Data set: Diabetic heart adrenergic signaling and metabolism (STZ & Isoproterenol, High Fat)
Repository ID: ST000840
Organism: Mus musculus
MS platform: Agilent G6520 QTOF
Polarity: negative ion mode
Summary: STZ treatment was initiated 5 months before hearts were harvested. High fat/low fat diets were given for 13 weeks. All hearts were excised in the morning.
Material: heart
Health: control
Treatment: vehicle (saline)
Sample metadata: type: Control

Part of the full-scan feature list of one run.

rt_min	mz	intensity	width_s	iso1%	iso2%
17.61	174.947	1.1e3	18	-	-
17.64	416.254	9.3e2	9	-	-
17.67	156.936	1.1e3	87	-	-
17.71	463.251	1.2e3	46	-	-
17.71	434.285	9.0e2	21	-	-
17.72	449.274	1.2e3	161	-	-
17.74	489.264	1.1e3	13	-	-
17.79	268.891	1.0e3	20	-	-
17.79	959.937	7.9e2	13	-	-
17.81	194.902	1.4e3	21	-	-
17.82	282.240	9.9e2	78	-	-
17.89	268.889	1.0e3	33	-	-
17.92	174.950	1.0e3	16	-	-
17.94	447.255	8.4e2	9	-	-
17.96	312.892	1.0e3	11	-	-
17.96	134.889	8.7e2	10	-	-
17.97	217.077	1.3e3	14	-	-
17.99	274.039	8.8e2	28	-	-
17.99	268.892	8.4e2	11	-	-
18.01	489.259	1.5e3	88	-	-
18.02	229.073	2.0e3	41	-	-
18.04	214.905	1.7e3	55	-	-
18.04	196.895	1.4e3	73	-	-
18.06	210.921	2.6e3	114	-	-
18.07	434.278	8.5e2	22	-	-
18.09	364.876	1.5e3	74	-	-
18.09	253.035	1.4e3	6	-	-
18.10	463.257	1.2e3	37	-	-
18.12	155.938	8.5e2	65	-	-
18.12	408.268	8.1e2	20	-	-
18.14	204.903	1.0e3	10	-	-
18.15	136.929	2.4e3	159	-	-
18.17	434.283	9.7e2	5	-	-
18.17	336.887	7.9e2	11	-	-
18.19	463.020	9.1e2	16	-	-
18.19	304.049	8.5e2	14	-	-
18.20	234.912	3.2e3	97	-	-
18.20	463.016	8.7e2	8	-	-
18.22	194.899	1.5e3	14	-	-
18.24	253.039	4.5e3	22	25	8
